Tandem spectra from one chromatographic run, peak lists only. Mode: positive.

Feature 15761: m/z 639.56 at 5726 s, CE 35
190.96	11
214.89	7
295.16	6
319.22	6
359.30	7
369.35	13
371.19	27
373.44	6
383.37	12
387.33	20
389.27	83
405.57	5
406.92	36
439.18	6
506.36	6
509.23	7
535.52	6
549.28	7
551.18	8
579.52	18
581.32	13
593.41	10
604.50	5
608.38	5
609.92	7
611.72	44
621.47	100
622.27	16

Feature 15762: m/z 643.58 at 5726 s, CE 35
200.99	10
255.12	12
266.95	10
299.34	8
309.47	10
333.38	17
335.38	47
336.31	12
372.09	12
406.86	11
419.06	10
429.06	11
445.14	13
446.02	9
499.63	10
523.37	19
555.23	20
572.92	10
585.37	10
593.38	13
595.45	13
599.52	10
615.14	18
625.29	100
626.12	12
631.49	9
634.67	8
643.60	25

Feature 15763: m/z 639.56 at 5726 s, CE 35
250.55	15
284.99	11
290.08	11
312.16	13
332.20	18
333.40	32
341.14	11
366.27	12
369.25	31
370.39	21
371.38	17
372.16	12
387.20	24
388.34	20
389.34	71
390.30	87
391.11	17
405.26	11
406.91	59
407.87	53
426.16	15
591.45	13
605.46	31
611.74	39
612.51	15
621.55	67
622.55	100
623.27	39

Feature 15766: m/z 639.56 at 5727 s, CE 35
204.98	8
235.19	6
249.45	12
325.23	5
330.82	7
369.19	23
371.35	21
387.22	28
389.36	100
395.14	8
405.25	5
406.50	27
407.14	20
421.27	8
425.10	7
432.33	6
465.36	7
479.26	5
551.25	9
553.52	9
565.42	5
567.61	7
580.27	5
603.53	10
611.48	34
621.39	86
622.46	25
639.84	9

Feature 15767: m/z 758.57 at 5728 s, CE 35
267.26	41
299.38	64
319.23	45
329.30	60
335.33	46
424.39	47
433.33	69
462.58	100
463.19	56
468.45	57
497.33	68
502.67	49
523.38	59
538.56	49
545.44	42
605.57	55
627.70	54
656.34	51
660.31	62
663.17	53
684.15	45
686.02	52
694.21	95
698.61	60
713.48	45
740.56	44
741.51	65
742.89	47

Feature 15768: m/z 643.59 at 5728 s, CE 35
211.18	16
265.03	27
291.48	12
327.22	9
331.41	21
335.57	10
336.45	14
351.23	10
356.85	29
361.59	12
375.30	11
391.17	11
471.30	11
475.18	18
480.64	21
487.34	10
545.25	14
563.05	10
568.39	12
574.80	18
599.37	26
601.30	13
603.42	13
608.30	9
609.32	20
626.08	62
627.14	100
643.68	30

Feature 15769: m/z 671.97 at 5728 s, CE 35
291.15	6
299.38	9
309.26	8
339.33	10
341.04	16
377.36	18
385.36	6
390.84	10
392.36	7
393.25	10
417.44	7
503.53	15
538.69	17
541.34	7
558.52	6
567.14	26
584.00	14
596.55	6
603.94	8
609.61	6
613.50	23
625.65	46
626.73	12
642.02	10
644.04	7
653.48	100
654.65	33
655.46	16

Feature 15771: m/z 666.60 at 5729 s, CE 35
209.22	32
245.31	24
250.06	16
293.89	17
301.45	16
325.38	25
332.12	16
349.04	23
361.02	28
396.96	28
506.58	20
535.15	41
537.53	19
545.38	34
564.38	64
578.12	29
594.16	15
599.22	100
605.67	25
608.12	37
610.62	57
622.86	26
630.59	31
631.28	15
648.00	68
648.84	81
649.62	49
666.61	43

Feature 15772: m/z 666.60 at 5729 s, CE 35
204.98	12
249.47	12
295.42	11
307.39	13
329.20	10
337.25	11
341.72	12
353.11	10
357.41	10
365.33	12
375.36	10
417.23	13
469.43	12
481.24	8
507.74	11
551.47	10
579.46	21
589.98	7
593.12	11
606.83	8
607.89	8
608.57	8
621.55	15
623.20	9
632.61	7
635.28	20
649.52	100
650.65	9

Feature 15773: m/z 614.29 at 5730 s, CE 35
307.40	15
309.28	11
331.29	13
333.45	24
347.73	19
389.14	12
393.46	11
430.85	11
455.17	18
461.05	18
493.42	11
505.22	14
510.57	19
526.58	15
528.71	12
533.79	11
539.30	23
555.01	13
555.88	23
565.21	23
567.68	26
568.48	29
572.14	48
573.32	22
583.11	33
595.66	99
596.60	64
597.51	100

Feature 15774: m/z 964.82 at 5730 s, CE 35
364.45	25
445.30	28
478.58	13
528.64	14
588.44	60
598.70	18
619.36	16
652.22	15
663.60	45
684.23	36
694.28	12
753.55	44
760.57	10
802.85	16
806.18	7
815.47	21
832.79	31
833.89	12
848.93	32
868.07	29
904.53	30
918.61	12
929.39	46
946.43	100
964.81	38

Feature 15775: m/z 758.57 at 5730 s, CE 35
265.33	37
309.32	37
340.15	29
342.63	55
365.11	38
407.56	32
450.51	29
474.61	57
502.06	37
503.18	46
507.56	36
544.66	33
567.50	51
591.26	26
596.83	50
609.64	50
639.38	27
670.58	72
683.73	73
685.85	44
691.64	33
705.29	27
712.33	40
714.34	58
722.36	38
723.09	45
740.05	100
740.79	49

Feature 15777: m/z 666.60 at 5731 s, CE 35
261.26	9
295.30	12
303.25	11
310.94	13
336.33	9
337.21	11
379.17	10
385.25	11
432.74	10
435.29	16
439.47	24
457.29	9
461.45	10
473.73	18
475.39	28
476.44	10
523.24	9
536.23	11
551.46	20
559.80	20
607.37	22
609.68	14
611.46	11
621.11	20
629.39	11
631.96	43
649.49	100
650.38	26

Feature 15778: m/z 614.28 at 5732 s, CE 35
225.27	15
273.14	11
297.12	18
306.46	22
307.51	15
321.26	17
333.66	20
405.58	11
410.84	9
415.18	13
419.61	12
434.25	11
437.77	10
445.42	12
466.15	28
497.62	12
511.29	20
514.76	9
521.32	21
525.52	20
536.36	15
548.13	17
567.67	33
570.37	9
572.35	29
596.09	63
597.14	100
610.48	11

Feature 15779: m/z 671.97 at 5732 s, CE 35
265.24	10
302.25	7
305.19	10
335.22	11
354.38	13
366.24	18
417.50	11
419.28	15
449.12	13
537.42	7
551.08	13
567.36	10
568.48	7
573.60	7
582.72	10
597.23	15
609.27	8
612.49	7
618.08	8
619.59	10
623.11	8
625.53	35
627.73	8
636.06	21
643.64	7
653.64	100
654.42	17
655.25	35

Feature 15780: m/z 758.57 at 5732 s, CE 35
305.10	55
320.97	25
334.16	18
341.23	20
354.96	20
369.30	23
423.15	28
426.36	30
428.28	21
440.21	20
476.72	14
569.43	17
606.42	30
612.44	52
615.01	33
626.08	25
638.59	31
658.63	37
659.52	15
662.19	25
699.26	48
703.50	14
705.28	15
709.21	36
725.70	40
740.04	68
740.76	100
741.99	30

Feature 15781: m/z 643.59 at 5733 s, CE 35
264.74	11
307.38	17
335.04	25
336.48	46
340.34	18
363.40	13
365.18	11
369.27	16
381.41	12
425.12	13
432.59	20
441.25	14
454.28	17
455.44	22
481.43	20
496.15	13
513.07	14
515.56	25
548.83	14
557.79	16
585.96	15
595.78	18
600.63	21
608.42	39
609.39	27
626.41	100
627.56	39
643.67	15

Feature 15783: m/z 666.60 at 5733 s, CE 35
235.36	10
287.29	6
311.37	9
325.39	6
341.14	8
361.00	11
367.26	12
391.33	6
406.75	6
429.22	9
435.08	6
467.30	12
469.54	8
492.36	10
493.52	6
519.27	22
521.24	11
530.65	8
531.35	14
535.44	6
537.54	12
603.51	6
609.51	19
610.49	6
613.74	14
631.53	19
649.10	30
649.73	100

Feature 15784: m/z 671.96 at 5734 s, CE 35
265.24	13
303.08	11
308.96	7
322.23	9
330.43	9
365.61	14
366.97	11
377.08	17
397.33	9
407.48	8
417.51	16
457.61	8
459.01	16
474.42	12
481.73	10
489.74	14
525.47	8
539.41	12
551.35	13
559.33	7
583.30	11
584.72	9
613.41	25
614.52	8
625.75	42
653.51	100
654.32	30
655.23	11

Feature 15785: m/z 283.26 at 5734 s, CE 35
83.05	3
88.83	4
94.97	5
96.85	5
100.81	4
107.04	4
108.96	7
120.95	7
122.91	5
133.04	6
135.05	14
143.12	3
149.05	13
151.01	4
163.11	5
165.11	5
177.11	6
181.07	5
199.08	5
213.08	4
225.09	7
227.12	5
247.28	51
248.31	11
254.91	3
265.13	100
266.18	17
273.90	5

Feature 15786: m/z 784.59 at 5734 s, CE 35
343.11	35
358.98	39
445.60	29
474.37	22
485.15	25
493.35	31
504.56	56
522.49	37
549.58	47
566.37	26
592.44	43
607.24	41
613.33	26
655.28	27
657.56	47
664.25	64
683.31	74
686.40	58
687.73	72
706.98	24
727.83	59
739.43	31
740.16	32
741.68	40
743.47	68
753.36	25
766.94	100
784.73	23

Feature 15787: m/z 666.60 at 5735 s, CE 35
199.00	13
241.22	9
244.02	13
249.46	17
264.97	9
270.93	8
283.23	19
297.11	11
313.30	9
395.03	12
423.38	10
463.64	20
468.96	9
473.14	13
508.30	10
569.28	9
570.00	9
580.11	14
587.59	10
601.34	25
608.51	12
615.22	10
622.36	48
623.36	15
631.98	27
633.36	12
650.35	100
651.43	20

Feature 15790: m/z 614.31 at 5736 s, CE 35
239.05	11
252.14	23
306.65	16
307.34	13
319.16	11
349.00	8
370.44	15
415.21	18
425.38	13
429.44	14
439.23	10
459.31	11
461.45	12
467.56	11
483.42	17
502.60	8
540.05	12
547.24	31
565.08	12
567.77	10
572.16	33
573.14	11
579.39	12
586.77	14
590.66	10
595.73	47
596.65	100
597.51	65

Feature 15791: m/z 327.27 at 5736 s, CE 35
110.86	3
131.04	3
183.04	4
229.22	5
249.05	4
251.19	3
252.99	9
255.08	10
283.25	10
293.38	6
297.32	3
311.26	100

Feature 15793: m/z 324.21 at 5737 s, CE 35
212.08	4
268.13	100

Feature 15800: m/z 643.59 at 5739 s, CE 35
207.22	21
256.29	28
261.40	16
284.82	16
293.19	35
327.13	21
335.32	27
336.54	100
349.38	20
373.16	19
391.13	35
396.53	17
411.28	27
430.03	19
461.18	19
465.53	45
514.28	24
546.19	17
578.28	17
585.66	18
591.16	26
599.83	30
607.68	23
608.45	19
609.16	75
626.53	57
627.32	34
643.67	63

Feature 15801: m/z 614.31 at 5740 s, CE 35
221.13	14
229.29	11
265.09	11
305.25	15
307.40	42
310.35	33
341.19	13
357.12	10
365.31	19
415.19	23
429.23	11
467.40	10
497.63	12
501.41	16
520.53	19
547.72	12
554.69	13
559.81	10
561.19	11
564.68	39
565.40	14
567.56	22
568.55	18
569.39	11
572.09	19
583.24	10
596.54	100
597.47	35

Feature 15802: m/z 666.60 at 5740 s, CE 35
240.89	15
255.21	14
282.28	12
331.34	15
406.59	16
411.77	9
416.60	10
418.09	13
422.22	11
423.42	11
426.89	14
448.28	15
462.23	9
478.39	16
554.64	10
562.07	13
579.61	11
587.36	21
594.04	18
601.34	11
614.28	12
622.24	11
623.15	24
625.32	23
632.42	23
637.41	15
650.57	100
651.65	17

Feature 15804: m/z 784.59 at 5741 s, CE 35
301.28	20
311.71	14
330.78	14
335.26	17
363.18	45
365.15	13
417.36	15
485.32	27
491.20	15
501.61	15
502.71	25
505.05	15
507.37	25
517.37	19
565.25	27
571.54	33
593.37	25
599.11	45
649.53	15
690.50	14
711.60	17
723.54	34
731.33	29
739.36	20
740.15	24
749.48	17
766.83	44
767.56	100

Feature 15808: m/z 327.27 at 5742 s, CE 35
128.96	3
142.98	3
214.13	7
228.14	5
249.39	5
250.28	8
282.22	14
292.28	5
309.48	13
310.25	100

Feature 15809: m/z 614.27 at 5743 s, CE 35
265.12	15
283.08	13
306.28	10
309.31	15
333.49	8
337.53	13
350.87	7
352.54	8
358.30	9
395.33	15
408.34	7
443.34	10
447.40	9
455.33	10
509.69	11
525.17	8
546.71	7
553.51	11
558.30	8
561.09	7
567.48	22
568.44	15
569.49	8
572.34	14
578.30	16
581.54	11
595.98	100
597.37	96

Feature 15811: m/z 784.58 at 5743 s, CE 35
271.37	58
282.86	39
293.12	76
341.17	48
377.56	73
399.31	58
402.48	42
425.25	65
503.31	42
513.27	49
523.77	79
561.30	60
574.92	81
613.42	44
625.51	72
631.65	100
640.16	72
681.33	73
682.45	54
687.22	64
695.11	49
695.79	41
716.82	55
725.46	64
750.12	71
753.66	54
766.82	83
768.39	95

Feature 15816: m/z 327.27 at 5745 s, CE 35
128.94	3
214.06	4
228.21	4
250.27	8
282.27	7
292.25	4
310.18	100

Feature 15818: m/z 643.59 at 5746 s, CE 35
211.37	13
216.19	15
285.43	8
335.46	100
336.45	47
361.29	10
369.24	9
370.17	16
381.33	10
388.37	11
389.35	16
399.24	16
409.46	23
419.41	18
461.98	16
473.17	11
491.06	16
535.40	12
545.53	35
556.09	10
569.42	16
584.48	12
586.68	9
612.24	20
625.22	56
625.95	13
626.56	20
643.64	45

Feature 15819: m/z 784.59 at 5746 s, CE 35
250.23	41
251.17	20
343.17	49
347.33	26
366.35	23
384.54	27
429.27	20
438.29	35
449.89	28
503.51	21
567.35	23
585.36	19
596.37	37
634.88	21
650.56	39
679.69	17
686.24	17
699.13	29
716.65	17
720.75	17
727.17	57
731.23	23
738.62	26
748.42	28
752.52	23
765.48	36
766.50	100
767.47	82

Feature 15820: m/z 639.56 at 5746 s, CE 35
188.14	8
232.84	11
249.14	10
283.16	8
369.18	25
370.08	11
371.31	12
372.35	9
387.13	11
388.30	22
389.34	100
390.32	58
406.72	32
407.88	34
473.59	8
478.00	11
537.45	11
549.80	10
555.14	15
556.67	8
573.44	9
599.09	10
605.36	19
611.54	19
612.71	33
621.77	48
622.66	81
623.52	21

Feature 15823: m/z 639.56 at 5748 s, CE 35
289.24	6
319.30	7
363.34	5
367.33	5
369.22	18
371.23	15
380.41	6
387.24	33
388.78	12
389.47	100
391.04	6
397.31	7
404.24	6
406.92	54
419.69	5
451.17	6
467.16	5
480.10	5
523.61	6
529.75	6
551.33	8
553.50	8
565.30	18
581.44	7
595.55	5
611.41	29
621.38	93
622.21	9

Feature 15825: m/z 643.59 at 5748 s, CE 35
253.24	19
294.94	15
297.36	15
308.34	18
335.49	72
336.56	19
367.14	12
374.25	12
385.24	18
396.96	20
409.09	14
417.31	17
453.41	13
465.66	13
467.41	13
481.50	15
527.43	15
545.39	14
569.46	14
583.53	15
585.65	20
597.15	28
608.43	15
609.49	48
611.25	15
625.30	100
626.06	36
643.85	44

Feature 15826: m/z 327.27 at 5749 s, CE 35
128.86	3
214.17	6
228.08	3
250.23	6
282.28	9
292.18	4
310.22	100

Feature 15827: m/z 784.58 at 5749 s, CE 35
254.48	28
270.17	23
285.26	29
298.55	23
310.67	35
485.51	43
504.50	29
523.38	39
534.44	25
535.46	56
539.32	38
545.54	25
571.45	41
572.33	60
578.40	51
635.15	26
645.22	60
647.44	27
664.04	24
694.78	77
717.34	100
726.67	28
731.09	84
734.67	39
748.49	35
756.81	37
765.90	98
766.61	35

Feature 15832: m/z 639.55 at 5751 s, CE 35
205.01	10
298.99	7
301.06	7
307.31	8
311.58	8
341.07	8
345.31	7
347.09	10
359.19	7
369.26	20
371.31	16
386.87	13
387.50	7
389.16	100
404.90	14
406.20	26
407.01	65
430.90	9
433.52	6
509.34	7
521.51	11
565.58	11
579.61	9
593.29	7
611.57	36
621.42	87
622.44	20
639.71	9

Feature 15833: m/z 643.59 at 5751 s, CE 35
237.26	8
266.87	6
309.17	6
317.16	10
333.78	7
335.45	100
336.51	13
337.32	6
351.67	7
397.49	11
404.90	9
409.19	6
418.23	7
449.39	8
451.44	7
464.69	7
468.95	13
471.50	8
490.36	12
513.38	10
527.44	6
545.69	10
567.57	10
607.00	27
609.23	15
625.45	51
630.25	9
643.72	6

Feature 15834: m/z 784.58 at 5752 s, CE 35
284.78	19
311.20	30
335.20	21
364.83	22
416.42	35
476.89	17
484.20	33
485.59	73
495.23	44
496.33	41
502.40	21
533.09	24
562.54	18
566.65	21
572.32	21
582.43	40
611.39	17
616.75	48
624.50	23
632.91	17
639.14	34
658.62	40
669.19	20
693.99	21
700.70	26
748.11	58
765.91	94
766.75	100

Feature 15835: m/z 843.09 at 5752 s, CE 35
259.25	79
311.39	50
321.11	32
340.08	64
367.24	46
372.24	39
373.12	28
408.23	48
439.13	36
447.48	28
457.78	60
465.60	38
472.47	31
495.79	32
508.49	34
523.73	28
530.49	81
579.51	57
597.21	32
634.63	51
690.94	36
705.92	36
755.65	28
789.39	28
807.38	100
824.59	55
825.25	52
842.74	38

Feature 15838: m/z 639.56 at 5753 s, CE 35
205.01	11
233.26	6
247.09	5
249.44	6
309.35	9
313.00	6
335.95	5
343.20	7
369.31	14
371.22	23
373.40	10
387.14	18
389.32	100
395.22	8
405.03	5
406.53	17
407.22	18
429.90	5
443.31	7
469.47	6
479.27	5
549.57	8
551.01	7
553.36	6
609.02	6
611.66	28
621.46	84
622.40	16

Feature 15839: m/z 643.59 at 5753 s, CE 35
187.24	9
191.09	10
209.10	15
219.02	14
240.27	8
265.00	9
330.31	15
335.31	52
336.55	62
337.60	16
346.53	18
365.13	18
371.15	18
428.67	10
459.30	26
499.40	21
501.53	24
523.24	10
528.26	12
528.87	9
531.45	11
550.98	11
553.70	13
591.16	16
597.85	12
599.02	36
626.44	100
627.37	25

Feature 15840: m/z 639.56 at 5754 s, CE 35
204.92	21
207.17	9
249.24	13
290.88	9
308.52	9
317.01	9
333.45	21
345.09	12
369.53	13
371.18	24
372.16	16
388.25	22
389.24	100
390.31	63
391.27	11
406.69	22
407.97	23
450.41	19
553.12	12
573.62	12
580.77	13
591.14	17
599.16	16
605.52	22
612.58	22
621.67	55
622.46	100
623.36	31

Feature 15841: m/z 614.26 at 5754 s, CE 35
254.31	30
301.06	19
305.65	63
307.38	68
327.15	34
350.01	19
359.16	43
380.85	27
383.35	18
409.09	34
415.47	24
429.36	23
440.34	17
459.84	17
467.47	18
478.83	18
508.56	28
509.82	40
529.37	40
551.30	20
564.32	18
565.32	18
567.80	92
568.66	18
572.61	60
595.56	100
596.30	87
597.41	100

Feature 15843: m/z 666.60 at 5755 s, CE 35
204.96	16
220.13	26
308.81	41
338.79	10
356.95	13
363.51	12
370.16	20
390.20	18
408.95	19
487.15	17
520.91	19
548.43	13
559.61	12
586.79	14
590.47	12
597.30	11
604.84	11
609.36	36
610.35	57
613.41	26
617.11	10
624.37	13
630.70	13
631.49	13
636.05	35
646.55	19
648.55	100
649.54	13

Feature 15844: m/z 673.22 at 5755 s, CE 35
227.22	7
285.32	19
331.17	22
349.16	11
359.33	11
361.11	8
419.36	11
424.55	8
427.69	10
441.17	13
474.55	9
481.60	11
535.64	9
547.50	9
551.37	14
577.37	13
581.51	8
583.03	9
585.43	11
611.37	8
614.70	13
615.66	24
619.48	8
637.45	12
642.60	16
654.55	94
655.56	100
656.34	18

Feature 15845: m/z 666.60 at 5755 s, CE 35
265.32	19
295.40	28
296.27	16
311.39	19
323.21	16
325.25	19
327.33	30
329.36	19
371.29	18
417.27	42
485.34	15
530.72	24
577.81	22
579.27	27
580.47	28
593.53	20
597.34	20
603.47	38
607.41	23
609.49	17
613.39	16
617.81	14
618.54	14
621.40	26
630.74	15
635.88	20
649.60	100
650.75	17

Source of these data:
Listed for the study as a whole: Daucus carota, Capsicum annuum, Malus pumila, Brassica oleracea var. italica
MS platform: LTQ-FT (Thermo Fisher Scientific)
Run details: isolate: KDRI2022_SE62_KP007; tissue: flesh of fruit; organism: Vitis sp.
Data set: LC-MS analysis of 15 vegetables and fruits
